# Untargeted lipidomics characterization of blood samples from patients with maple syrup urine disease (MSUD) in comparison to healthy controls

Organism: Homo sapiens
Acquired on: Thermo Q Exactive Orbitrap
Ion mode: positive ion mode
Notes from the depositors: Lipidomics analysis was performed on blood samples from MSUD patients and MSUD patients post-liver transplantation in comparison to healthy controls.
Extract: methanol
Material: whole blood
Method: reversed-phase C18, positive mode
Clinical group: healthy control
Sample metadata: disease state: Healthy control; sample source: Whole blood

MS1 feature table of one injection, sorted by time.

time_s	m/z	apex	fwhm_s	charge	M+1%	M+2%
148	760.512	2.5e5	8	-	-	-
148	608.464	2.4e5	5	-	-	-
148	371.101	2.0e5	8	-	-	-
148	762.599	2.0e5	8	-	-	-
148	790.592	1.9e5	12	1	53	-
148	748.523	9.0e4	12	-	-	-
148	642.530	8.7e4	6	-	-	-
148	1415.748	6.7e4	6	-	-	-
148	1417.763	6.1e4	8	-	-	-
148	848.580	5.4e4	14	-	-	-
149	878.573	3.0e5	5	1	49	-
149	815.662	2.4e5	5	1	52	-
149	445.368	1.2e5	8	-	-	-
149	752.521	1.0e5	5	-	-	-
149	601.518	1.0e5	6	-	-	-
149	872.636	8.2e4	9	-	-	-
149	668.545	5.4e4	5	-	-	-
151	788.578	4.0e5	15	1	45	-
151	552.196	3.6e5	5	1	47	-
151	860.646	3.1e5	10	1	40	-
151	676.486	1.5e5	6	-	-	-
151	728.521	1.1e5	10	-	-	-
151	850.593	1.1e5	10	1	37	-
151	710.511	1.0e5	9	-	-	-
151	852.608	7.2e4	13	-	-	-
151	225.196	5.1e4	78	-	-	-
151	898.653	5.0e4	8	-	-	-
151	849.646	4.8e4	9	-	-	-
152	828.609	3.9e5	13	1	44	19
152	812.578	3.3e5	6	1	51	-
152	678.600	1.7e5	8	1	41	-
152	803.659	1.4e5	9	-	-	-
152	491.384	7.2e4	5	-	-	-
152	660.592	5.7e4	5	-	-	-
152	213.148	3.6e4	14	-	-	-
152	186.079	3.1e4	9	-	-	-
153	739.513	2.8e5	5	-	-	-
153	219.174	2.0e5	6	-	-	-
153	851.660	1.9e5	5	1	44	-
153	862.662	1.5e5	5	1	43	-
